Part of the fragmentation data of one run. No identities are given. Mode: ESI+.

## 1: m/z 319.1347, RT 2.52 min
(319.1340 m/z, 100.0), (261.1320 m/z, 13.9), (186.0320 m/z, 13.0),
(124.0807 m/z, 12.9), (206.1020 m/z, 12.9), (278.1599 m/z, 12.2),
(114.0924 m/z, 11.4), (266.0724 m/z, 11.0), (123.0398 m/z, 10.3),
(315.1190 m/z, 10.3), (99.0814 m/z, 10.2), (135.1276 m/z, 9.8),
(155.0839 m/z, 9.8), (143.0732 m/z, 9.7), (159.1154 m/z, 9.7),
(160.0322 m/z, 9.2), (281.2288 m/z, 9.2), (173.0922 m/z, 9.0),
(179.0714 m/z, 9.0), (180.0796 m/z, 9.0), (256.1589 m/z, 9.0),
(147.1154 m/z, 8.8), (261.0182 m/z, 8.8), (272.0564 m/z, 8.8),
(188.0698 m/z, 8.6), (275.0486 m/z, 8.6), (198.1179 m/z, 8.5),
(201.1208 m/z, 8.0)

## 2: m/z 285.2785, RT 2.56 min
(285.2758 m/z, 100.0), (266.0659 m/z, 35.5), (243.1321 m/z, 32.4),
(147.1226 m/z, 31.3), (95.0855 m/z, 26.7), (129.0547 m/z, 26.7),
(103.0747 m/z, 26.3), (193.0522 m/z, 26.3), (112.0775 m/z, 26.0),
(187.1644 m/z, 25.2), (266.1438 m/z, 25.2), (128.0854 m/z, 24.8),
(209.1184 m/z, 24.8), (143.1065 m/z, 24.4), (91.0542 m/z, 24.0),
(268.1539 m/z, 24.0), (215.1352 m/z, 23.3), (197.1370 m/z, 22.9),
(269.1719 m/z, 22.9), (199.0565 m/z, 22.5), (237.1751 m/z, 22.5),
(85.1013 m/z, 22.1), (274.1887 m/z, 22.1), (117.0868 m/z, 21.8),
(249.1516 m/z, 21.4), (209.0925 m/z, 21.0), (228.1149 m/z, 21.0),
(105.0704 m/z, 20.6)

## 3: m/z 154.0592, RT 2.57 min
(154.0599 m/z, 100.0), (137.0991 m/z, 62.4), (102.9960 m/z, 54.9),
(98.9884 m/z, 45.7), (112.0081 m/z, 45.7), (123.0354 m/z, 43.8),
(107.0317 m/z, 39.5), (125.0619 m/z, 39.5), (111.0507 m/z, 38.9),
(113.9628 m/z, 38.9), (151.9727 m/z, 37.0), (109.0672 m/z, 34.0),
(109.0984 m/z, 32.7), (135.0457 m/z, 32.7), (129.0457 m/z, 29.6),
(88.0219 m/z, 27.1), (127.0323 m/z, 23.5), (98.0924 m/z, 22.2),
(134.0643 m/z, 18.5)

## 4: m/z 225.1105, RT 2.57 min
(225.1077 m/z, 100.0), (209.1155 m/z, 76.7), (181.0882 m/z, 71.4),
(222.0424 m/z, 70.7), (193.0495 m/z, 60.2), (207.1356 m/z, 60.2),
(209.1625 m/z, 60.2), (223.0300 m/z, 56.4), (186.0184 m/z, 51.9),
(220.1593 m/z, 51.9), (153.0530 m/z, 49.6), (107.0862 m/z, 46.6),
(195.0712 m/z, 45.1), (178.0895 m/z, 44.4), (164.0866 m/z, 42.1),
(144.0999 m/z, 41.3), (166.0637 m/z, 41.3), (165.0481 m/z, 40.6),
(122.0715 m/z, 39.8), (189.1251 m/z, 39.8), (169.1186 m/z, 39.1),
(181.0428 m/z, 39.1), (180.0776 m/z, 38.3), (136.9292 m/z, 37.6),
(151.1064 m/z, 37.6), (204.0948 m/z, 37.6), (194.0930 m/z, 36.8),
(131.0931 m/z, 35.3)

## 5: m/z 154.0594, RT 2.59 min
(154.0587 m/z, 100.0), (95.0854 m/z, 95.8), (93.0321 m/z, 89.3),
(109.0988 m/z, 57.9), (134.0505 m/z, 57.9), (97.9901 m/z, 54.5),
(137.0974 m/z, 53.7), (140.0502 m/z, 53.7), (109.0693 m/z, 52.9),
(80.9444 m/z, 51.2), (119.0872 m/z, 50.4), (113.9649 m/z, 45.5),
(119.0721 m/z, 45.5), (127.1063 m/z, 40.5), (95.0526 m/z, 38.0),
(125.0570 m/z, 33.9), (139.0169 m/z, 12.4)

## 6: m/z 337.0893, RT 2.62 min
(337.0879 m/z, 100.0), (107.0933 m/z, 50.0), (290.1906 m/z, 45.5),
(146.0562 m/z, 43.2), (178.1265 m/z, 42.6), (247.0424 m/z, 40.9),
(181.0919 m/z, 40.3), (147.0694 m/z, 36.9), (226.0475 m/z, 36.4),
(292.2159 m/z, 36.4), (254.9954 m/z, 34.7), (261.0887 m/z, 33.0),
(194.0921 m/z, 32.4), (320.1749 m/z, 32.4), (140.0854 m/z, 31.8),
(175.0724 m/z, 31.2), (276.2003 m/z, 31.2), (318.2285 m/z, 31.2),
(143.1158 m/z, 30.7), (211.8322 m/z, 30.7), (301.1602 m/z, 30.7),
(234.1626 m/z, 29.5), (258.1480 m/z, 29.5), (161.0901 m/z, 29.0),
(314.1983 m/z, 28.4), (187.1425 m/z, 27.8), (297.0617 m/z, 27.8),
(222.9288 m/z, 26.7)

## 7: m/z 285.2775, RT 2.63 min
(97.0770 m/z, 100.0), (205.0956 m/z, 88.3), (185.1652 m/z, 87.0),
(269.1946 m/z, 85.7), (190.0694 m/z, 84.4), (179.0033 m/z, 83.1),
(149.1308 m/z, 77.9), (187.1100 m/z, 77.9), (207.1406 m/z, 77.9),
(224.1073 m/z, 77.9), (226.1104 m/z, 77.9), (263.0952 m/z, 77.9),
(93.0735 m/z, 76.6), (195.0989 m/z, 75.3), (243.9773 m/z, 75.3),
(267.0201 m/z, 75.3), (103.0706 m/z, 74.0), (118.0956 m/z, 74.0),
(197.1313 m/z, 74.0), (246.0966 m/z, 74.0), (248.2470 m/z, 72.7),
(129.0592 m/z, 71.5), (247.2394 m/z, 71.5), (178.0656 m/z, 70.1),
(173.1392 m/z, 68.9), (193.1295 m/z, 68.9), (225.1115 m/z, 68.9),
(161.0978 m/z, 67.5)

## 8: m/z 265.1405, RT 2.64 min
(265.1389 m/z, 100.0), (85.0995 m/z, 47.3), (243.0435 m/z, 28.1),
(123.1236 m/z, 26.7), (259.0817 m/z, 25.3), (184.1332 m/z, 24.9),
(245.1401 m/z, 24.2), (261.0246 m/z, 23.1), (221.0480 m/z, 22.8),
(81.0678 m/z, 22.4), (137.1340 m/z, 21.4), (161.1000 m/z, 21.4),
(223.0922 m/z, 20.6), (248.1530 m/z, 20.6), (173.0947 m/z, 20.3),
(176.1131 m/z, 20.3), (218.1373 m/z, 19.9), (229.1338 m/z, 19.9),
(201.0050 m/z, 19.6), (246.0498 m/z, 19.6), (143.0945 m/z, 18.2),
(249.1397 m/z, 17.8), (213.1103 m/z, 16.7), (237.0281 m/z, 15.7),
(121.0872 m/z, 15.3), (249.0025 m/z, 15.3), (250.1111 m/z, 15.3),
(255.0495 m/z, 15.3)

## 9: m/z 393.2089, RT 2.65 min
(393.2097 m/z, 100.0), (149.0207 m/z, 17.6), (86.0983 m/z, 16.6),
(209.0868 m/z, 14.5), (342.0369 m/z, 13.0), (223.0996 m/z, 12.5),
(240.0835 m/z, 12.3), (175.0858 m/z, 11.8), (305.6798 m/z, 11.4),
(331.1172 m/z, 11.3), (184.0686 m/z, 11.1), (209.0351 m/z, 11.1),
(377.3214 m/z, 10.7), (199.0369 m/z, 10.6), (384.1916 m/z, 10.6),
(255.0180 m/z, 10.4), (231.0822 m/z, 10.2), (183.1069 m/z, 10.1),
(295.1668 m/z, 9.9), (347.1038 m/z, 9.7), (193.0523 m/z, 9.6),
(255.1577 m/z, 9.6), (350.0026 m/z, 9.6), (372.2333 m/z, 9.6),
(168.0423 m/z, 9.4), (211.1675 m/z, 9.4), (273.1857 m/z, 9.4),
(163.0696 m/z, 9.2)

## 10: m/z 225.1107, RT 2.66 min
(225.1103 m/z, 100.0), (193.0385 m/z, 53.9), (109.1026 m/z, 51.3),
(207.1512 m/z, 43.6), (99.0407 m/z, 41.0), (165.0946 m/z, 41.0),
(96.9733 m/z, 40.4), (109.0631 m/z, 40.4), (192.0399 m/z, 39.7),
(112.0586 m/z, 39.1), (207.1477 m/z, 39.1), (209.1513 m/z, 37.2),
(158.0847 m/z, 36.5), (166.0791 m/z, 35.9), (191.0988 m/z, 35.9),
(121.0632 m/z, 34.6), (141.9590 m/z, 34.6), (175.0700 m/z, 34.6),
(170.0014 m/z, 34.0), (214.0257 m/z, 32.1), (165.1197 m/z, 31.4),
(143.1041 m/z, 30.8), (191.1345 m/z, 30.8), (119.0938 m/z, 30.1),
(179.1444 m/z, 30.1), (127.1108 m/z, 29.5), (141.1039 m/z, 28.2),
(193.0661 m/z, 26.9)

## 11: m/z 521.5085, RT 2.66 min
(307.1165 m/z, 100.0), (498.4843 m/z, 82.2), (336.1210 m/z, 52.1),
(286.1344 m/z, 50.0), (395.4787 m/z, 50.0), (251.1657 m/z, 46.6),
(498.9849 m/z, 45.9), (250.9200 m/z, 43.8), (457.1273 m/z, 43.8),
(185.0950 m/z, 43.1), (228.0939 m/z, 42.5), (281.1393 m/z, 42.5),
(292.1551 m/z, 42.5), (153.0541 m/z, 41.8), (257.0730 m/z, 41.8),
(277.0835 m/z, 41.8), (407.1736 m/z, 41.1), (460.4872 m/z, 41.1),
(197.0835 m/z, 39.0), (225.0446 m/z, 39.0), (262.9749 m/z, 39.0),
(272.1188 m/z, 39.0), (351.2125 m/z, 39.0), (386.4707 m/z, 39.0),
(419.2242 m/z, 39.0), (268.1096 m/z, 38.4), (451.5084 m/z, 38.4),
(157.0983 m/z, 37.7)

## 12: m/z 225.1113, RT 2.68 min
(225.1100 m/z, 100.0), (151.0795 m/z, 57.8), (165.0610 m/z, 44.4),
(124.0896 m/z, 43.9), (188.0686 m/z, 40.0), (222.0988 m/z, 38.9),
(181.0815 m/z, 36.7), (95.0468 m/z, 36.1), (97.0654 m/z, 36.1),
(201.0531 m/z, 35.5), (192.1391 m/z, 34.4), (101.0263 m/z, 33.9),
(154.1199 m/z, 33.9), (165.1427 m/z, 33.9), (182.9913 m/z, 33.9),
(193.0828 m/z, 33.9), (111.0444 m/z, 33.3), (137.0899 m/z, 33.3),
(195.0962 m/z, 33.3), (209.1501 m/z, 33.3), (180.0423 m/z, 32.8),
(177.0564 m/z, 32.2), (197.1287 m/z, 32.2), (199.0145 m/z, 32.2),
(199.0454 m/z, 32.2), (173.9539 m/z, 31.7), (181.0455 m/z, 31.7),
(99.0440 m/z, 30.6)

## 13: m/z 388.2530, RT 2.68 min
(371.2259 m/z, 100.0), (386.2347 m/z, 67.2), (149.0224 m/z, 62.7),
(372.2296 m/z, 51.4), (133.0862 m/z, 46.9), (327.2109 m/z, 46.9),
(316.1541 m/z, 44.6), (137.1015 m/z, 41.2), (254.1552 m/z, 39.6),
(320.1861 m/z, 39.6), (197.0791 m/z, 38.4), (336.0919 m/z, 38.4),
(289.1353 m/z, 36.7), (378.2218 m/z, 36.7), (156.0759 m/z, 35.0),
(203.1048 m/z, 35.0), (369.2400 m/z, 35.0), (373.2291 m/z, 35.0),
(347.1409 m/z, 34.5), (211.2427 m/z, 33.9), (269.0774 m/z, 32.8),
(177.1144 m/z, 31.6), (343.0894 m/z, 31.6), (196.0666 m/z, 31.1),
(245.1776 m/z, 31.1), (386.3457 m/z, 31.1), (278.0805 m/z, 30.5),
(134.0874 m/z, 29.9)

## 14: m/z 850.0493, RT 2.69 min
(807.9996 m/z, 100.0), (808.9958 m/z, 46.3), (850.0388 m/z, 29.2),
(543.9411 m/z, 26.7), (844.4840 m/z, 21.2), (618.4684 m/z, 19.7),
(686.2550 m/z, 18.6), (131.0909 m/z, 18.4), (453.0305 m/z, 18.4),
(215.0770 m/z, 18.1), (394.4810 m/z, 17.9), (675.9694 m/z, 17.9),
(245.9329 m/z, 17.1), (761.7851 m/z, 16.9), (305.9858 m/z, 16.1),
(317.9453 m/z, 16.1), (395.1248 m/z, 16.1), (141.0992 m/z, 15.6),
(197.1287 m/z, 15.6), (445.2570 m/z, 15.4), (635.0120 m/z, 14.9),
(230.9251 m/z, 14.6), (277.8684 m/z, 14.6), (329.9868 m/z, 14.6),
(270.1057 m/z, 14.4), (393.9718 m/z, 14.1), (248.9243 m/z, 13.9),
(250.9106 m/z, 13.9)

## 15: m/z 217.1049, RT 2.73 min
(217.1057 m/z, 100.0), (155.1260 m/z, 91.5), (183.1058 m/z, 60.4),
(111.0433 m/z, 57.4), (93.0724 m/z, 56.6), (181.1082 m/z, 52.7),
(193.1213 m/z, 48.8), (194.9435 m/z, 48.8), (157.0858 m/z, 48.1),
(173.1340 m/z, 48.1), (123.0773 m/z, 46.5), (141.0873 m/z, 46.5),
(181.0877 m/z, 45.7), (156.9388 m/z, 43.4), (172.9928 m/z, 43.4),
(199.0986 m/z, 42.6), (163.1102 m/z, 39.5), (173.0845 m/z, 37.2),
(158.0763 m/z, 36.4), (137.0549 m/z, 35.7), (177.1013 m/z, 34.9),
(189.1579 m/z, 34.1), (139.1130 m/z, 30.2), (198.9948 m/z, 27.1),
(140.0479 m/z, 25.6), (166.8460 m/z, 21.7), (198.1291 m/z, 17.8),
(186.1567 m/z, 17.1)

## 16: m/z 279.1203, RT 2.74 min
(279.1184 m/z, 100.0), (149.0208 m/z, 76.5), (120.0832 m/z, 52.6),
(86.0969 m/z, 23.1), (233.0689 m/z, 15.3), (132.1011 m/z, 15.1),
(215.0973 m/z, 15.1), (195.0157 m/z, 14.9), (158.0741 m/z, 14.4),
(126.0863 m/z, 13.8), (121.0855 m/z, 13.1), (187.0257 m/z, 13.1),
(218.0992 m/z, 12.7), (265.2137 m/z, 12.7), (231.1214 m/z, 12.5),
(117.1083 m/z, 12.3), (239.1540 m/z, 12.3), (159.0329 m/z, 12.1),
(192.0453 m/z, 12.1), (221.1870 m/z, 12.1), (145.9962 m/z, 11.9),
(238.9112 m/z, 11.9), (155.1037 m/z, 11.6), (166.0893 m/z, 11.4),
(233.1630 m/z, 11.2), (177.1066 m/z, 11.0), (261.1467 m/z, 11.0),
(274.9200 m/z, 11.0)

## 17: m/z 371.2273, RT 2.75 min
(371.2234 m/z, 100.0), (327.1992 m/z, 64.6), (193.0538 m/z, 38.5),
(133.0855 m/z, 36.1), (177.1129 m/z, 35.1), (91.0789 m/z, 27.8),
(342.1839 m/z, 27.8), (209.0436 m/z, 27.1), (232.1108 m/z, 25.0),
(265.1036 m/z, 24.7), (221.1338 m/z, 24.0), (261.1660 m/z, 24.0),
(303.0991 m/z, 24.0), (323.2182 m/z, 22.9), (196.1222 m/z, 22.6),
(257.0379 m/z, 22.6), (265.1632 m/z, 21.9), (127.0727 m/z, 21.5),
(114.0583 m/z, 20.8), (89.0623 m/z, 20.5), (267.2249 m/z, 20.5),
(241.0702 m/z, 20.1), (309.2004 m/z, 19.4), (345.1545 m/z, 19.4),
(221.0481 m/z, 19.1), (214.0750 m/z, 18.8), (347.0667 m/z, 18.8),
(132.0994 m/z, 18.4)

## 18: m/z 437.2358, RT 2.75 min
(437.2321 m/z, 100.0), (267.1664 m/z, 33.4), (242.1549 m/z, 18.6),
(204.1260 m/z, 17.3), (403.1797 m/z, 16.1), (256.2035 m/z, 15.9),
(298.1080 m/z, 15.9), (252.0675 m/z, 15.5), (313.1422 m/z, 15.2),
(215.0564 m/z, 14.3), (162.9959 m/z, 14.1), (245.0437 m/z, 14.1),
(139.0521 m/z, 13.9), (393.2379 m/z, 13.6), (322.1241 m/z, 13.4),
(155.0690 m/z, 13.2), (194.0812 m/z, 13.2), (197.0816 m/z, 13.2),
(434.7728 m/z, 13.2), (217.0728 m/z, 13.0), (129.0999 m/z, 12.7),
(245.0717 m/z, 12.7), (435.1086 m/z, 12.7), (143.1160 m/z, 12.5),
(164.1146 m/z, 12.5), (247.0895 m/z, 12.3), (251.1152 m/z, 12.0),
(320.1254 m/z, 12.0)

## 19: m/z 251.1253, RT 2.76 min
(242.1208 m/z, 100.0), (201.0783 m/z, 98.9), (232.1592 m/z, 98.9),
(171.1243 m/z, 95.5), (179.0734 m/z, 87.6), (191.1140 m/z, 86.5),
(177.0695 m/z, 79.8), (193.0491 m/z, 74.2), (223.0329 m/z, 68.5),
(199.0649 m/z, 65.2), (151.0550 m/z, 64.0), (170.9826 m/z, 64.0),
(189.1196 m/z, 62.9), (204.1516 m/z, 61.8), (118.0633 m/z, 58.4),
(120.0808 m/z, 57.3), (198.0928 m/z, 57.3), (217.1871 m/z, 57.3),
(212.0814 m/z, 55.1), (172.0945 m/z, 51.7), (192.0729 m/z, 51.7),
(138.9982 m/z, 48.3), (179.1044 m/z, 48.3), (135.1184 m/z, 46.1),
(193.0882 m/z, 46.1), (233.1478 m/z, 46.1), (229.0692 m/z, 44.9),
(231.0760 m/z, 44.9)

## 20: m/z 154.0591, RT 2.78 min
(154.0596 m/z, 100.0), (135.9261 m/z, 89.3), (136.0397 m/z, 85.7),
(131.0362 m/z, 82.2), (152.0536 m/z, 79.8), (111.9702 m/z, 73.8),
(93.0340 m/z, 63.1), (137.0898 m/z, 63.1), (109.9598 m/z, 60.7),
(113.9713 m/z, 60.7), (116.9642 m/z, 60.7), (127.0351 m/z, 59.5),
(109.0984 m/z, 57.2), (83.0868 m/z, 56.0), (106.9926 m/z, 56.0),
(119.0829 m/z, 53.6), (151.0306 m/z, 48.8), (85.0261 m/z, 45.2),
(125.0548 m/z, 29.8), (80.9676 m/z, 10.7)

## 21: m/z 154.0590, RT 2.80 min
(154.0580 m/z, 100.0), (125.0601 m/z, 65.6), (127.0338 m/z, 62.4),
(139.0404 m/z, 50.3), (109.1046 m/z, 42.0), (120.0089 m/z, 42.0),
(111.0486 m/z, 40.8), (113.9628 m/z, 36.3), (95.0448 m/z, 35.7),
(123.0443 m/z, 33.1), (93.0331 m/z, 30.6), (131.9686 m/z, 28.0),
(126.0639 m/z, 26.1), (141.0519 m/z, 25.5), (128.8989 m/z, 23.6)

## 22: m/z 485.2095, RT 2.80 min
(254.0995 m/z, 100.0), (172.0960 m/z, 89.1), (173.0961 m/z, 20.0),
(251.1263 m/z, 14.6), (213.1946 m/z, 12.8), (87.0435 m/z, 11.1),
(310.0960 m/z, 11.1), (279.1300 m/z, 10.9), (216.1248 m/z, 10.8),
(265.1430 m/z, 10.8), (374.7267 m/z, 10.8), (277.1165 m/z, 10.5),
(246.0811 m/z, 10.3), (195.1045 m/z, 10.0), (217.0787 m/z, 9.9),
(382.1600 m/z, 9.6), (256.1494 m/z, 9.4), (307.1100 m/z, 9.4),
(267.1585 m/z, 9.2), (346.1044 m/z, 9.2), (384.1447 m/z, 9.2),
(227.0352 m/z, 9.1), (441.4808 m/z, 9.1), (283.1391 m/z, 8.8),
(268.1128 m/z, 8.5), (271.1161 m/z, 8.5), (378.7128 m/z, 8.5),
(455.0128 m/z, 8.5)

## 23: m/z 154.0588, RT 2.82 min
(154.0577 m/z, 100.0), (93.0743 m/z, 35.9), (152.0462 m/z, 29.4),
(113.0626 m/z, 25.2), (143.0541 m/z, 23.0), (107.0893 m/z, 19.7),
(137.0991 m/z, 18.1), (95.0838 m/z, 17.8), (124.9859 m/z, 17.8),
(126.0595 m/z, 17.5), (131.9778 m/z, 17.5), (125.0592 m/z, 16.5),
(141.0637 m/z, 16.2), (95.0487 m/z, 15.9), (93.0328 m/z, 15.5),
(125.0259 m/z, 15.2), (127.0682 m/z, 14.9), (151.0330 m/z, 13.6),
(137.0572 m/z, 12.9), (119.0807 m/z, 12.0), (121.0413 m/z, 10.7)

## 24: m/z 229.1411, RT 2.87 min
(229.1396 m/z, 100.0), (211.1393 m/z, 19.4), (194.0561 m/z, 19.2),
(105.9484 m/z, 18.6), (196.1423 m/z, 18.6), (125.0970 m/z, 18.3),
(138.1088 m/z, 18.3), (186.0020 m/z, 17.8), (211.0984 m/z, 16.9),
(172.0917 m/z, 16.7), (128.0786 m/z, 16.4), (95.0486 m/z, 15.6),
(110.0723 m/z, 15.6), (153.0898 m/z, 15.3), (122.0999 m/z, 15.0),
(211.0171 m/z, 15.0), (211.1702 m/z, 15.0), (121.0653 m/z, 14.7),
(157.0658 m/z, 14.7), (112.0438 m/z, 14.4), (143.9924 m/z, 13.6),
(195.1016 m/z, 13.6), (209.0780 m/z, 13.6), (123.1148 m/z, 13.3),
(212.1420 m/z, 13.3), (216.0049 m/z, 13.3), (107.0872 m/z, 13.1),
(109.0630 m/z, 13.1)

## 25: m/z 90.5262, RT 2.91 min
(79.0181 m/z, 100.0), (75.0150 m/z, 64.0), (77.0135 m/z, 54.4),
(79.0347 m/z, 50.0), (88.0199 m/z, 50.0), (87.0045 m/z, 44.1),
(88.1151 m/z, 25.0)

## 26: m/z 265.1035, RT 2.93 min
(265.1059 m/z, 100.0), (255.1512 m/z, 20.5), (169.0979 m/z, 17.2),
(176.0367 m/z, 16.6), (249.0590 m/z, 16.6), (81.0668 m/z, 16.4),
(228.9744 m/z, 16.0), (220.1858 m/z, 14.6), (119.0841 m/z, 14.4),
(95.0844 m/z, 13.8), (205.1213 m/z, 13.3), (125.0993 m/z, 13.1),
(137.0991 m/z, 13.1), (194.0922 m/z, 13.1), (223.0973 m/z, 13.1),
(107.0852 m/z, 12.9), (205.0900 m/z, 12.9), (85.1031 m/z, 12.7),
(255.7518 m/z, 12.7), (220.1475 m/z, 12.5), (159.1281 m/z, 12.3),
(213.0175 m/z, 11.9), (249.1482 m/z, 11.9), (227.0172 m/z, 11.7),
(229.1030 m/z, 11.5), (246.1403 m/z, 11.5), (263.1166 m/z, 11.5),
(155.1730 m/z, 11.3)

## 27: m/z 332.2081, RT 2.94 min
(316.2081 m/z, 100.0), (173.1285 m/z, 75.9), (296.1889 m/z, 61.8),
(137.0945 m/z, 54.2), (298.2028 m/z, 44.7), (119.0894 m/z, 41.7),
(174.1793 m/z, 41.2), (299.2659 m/z, 40.2), (207.0993 m/z, 39.7),
(238.1416 m/z, 39.7), (201.1233 m/z, 38.7), (332.2042 m/z, 38.7),
(131.0863 m/z, 37.2), (221.1592 m/z, 37.2), (281.0588 m/z, 36.7),
(115.0754 m/z, 35.7), (175.1410 m/z, 35.7), (268.0705 m/z, 34.2),
(256.1048 m/z, 33.7), (151.1430 m/z, 33.2), (162.1366 m/z, 33.2),
(163.1508 m/z, 33.2), (186.1079 m/z, 33.2), (323.1167 m/z, 33.2),
(155.0690 m/z, 32.7), (202.1312 m/z, 32.7), (235.1434 m/z, 32.7),
(140.0079 m/z, 32.2)

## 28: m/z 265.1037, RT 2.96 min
(265.1044 m/z, 100.0), (95.0844 m/z, 41.6), (123.1016 m/z, 38.2),
(157.0833 m/z, 27.0), (155.0814 m/z, 26.2), (202.0888 m/z, 25.8),
(195.0767 m/z, 24.7), (247.0644 m/z, 23.6), (97.0987 m/z, 22.8),
(161.0928 m/z, 22.1), (193.0495 m/z, 22.1), (207.0586 m/z, 21.3),
(247.1363 m/z, 21.0), (85.0995 m/z, 20.6), (144.9986 m/z, 20.6),
(149.0241 m/z, 19.9), (189.1053 m/z, 19.9), (176.0472 m/z, 19.5),
(192.0784 m/z, 19.5), (199.0733 m/z, 19.1), (127.0726 m/z, 18.7),
(135.1160 m/z, 18.7), (172.1075 m/z, 18.4), (123.1170 m/z, 18.0),
(137.0642 m/z, 18.0), (219.0515 m/z, 18.0), (261.0343 m/z, 18.0),
(223.9840 m/z, 17.6)

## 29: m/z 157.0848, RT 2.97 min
(157.0857 m/z, 100.0), (139.0766 m/z, 58.6), (111.0811 m/z, 55.6),
(83.0817 m/z, 51.2), (128.0246 m/z, 44.4), (114.9688 m/z, 36.4),
(85.1050 m/z, 30.2), (84.9620 m/z, 29.6), (93.0724 m/z, 25.9),
(121.0981 m/z, 25.3), (124.0475 m/z, 24.7), (116.9749 m/z, 23.5)

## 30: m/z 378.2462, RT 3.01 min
(185.1145 m/z, 100.0), (249.1886 m/z, 86.1), (342.2300 m/z, 79.5),
(193.0512 m/z, 67.5), (231.1726 m/z, 61.4), (343.2239 m/z, 60.8),
(325.2250 m/z, 54.2), (215.1485 m/z, 53.0), (378.2486 m/z, 50.0),
(105.0724 m/z, 49.4), (175.1499 m/z, 47.6), (157.0833 m/z, 47.0),
(277.0999 m/z, 44.6), (324.2128 m/z, 44.6), (161.1004 m/z, 44.0),
(181.0901 m/z, 44.0), (137.0595 m/z, 43.4), (261.0921 m/z, 41.0),
(363.1526 m/z, 41.0), (371.1829 m/z, 41.0), (316.1361 m/z, 39.8),
(334.1010 m/z, 39.8), (89.0563 m/z, 39.2), (362.1796 m/z, 39.2),
(133.0855 m/z, 38.5), (230.1352 m/z, 38.5), (255.1448 m/z, 38.5),
(295.0779 m/z, 38.5)

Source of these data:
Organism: Homo sapiens
Instrument: maXis
Preparation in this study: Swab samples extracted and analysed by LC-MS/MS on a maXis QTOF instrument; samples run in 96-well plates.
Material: skin of right hand
Project: Amazon skin and environmental samples
Keywords: Amazon, skin, environment
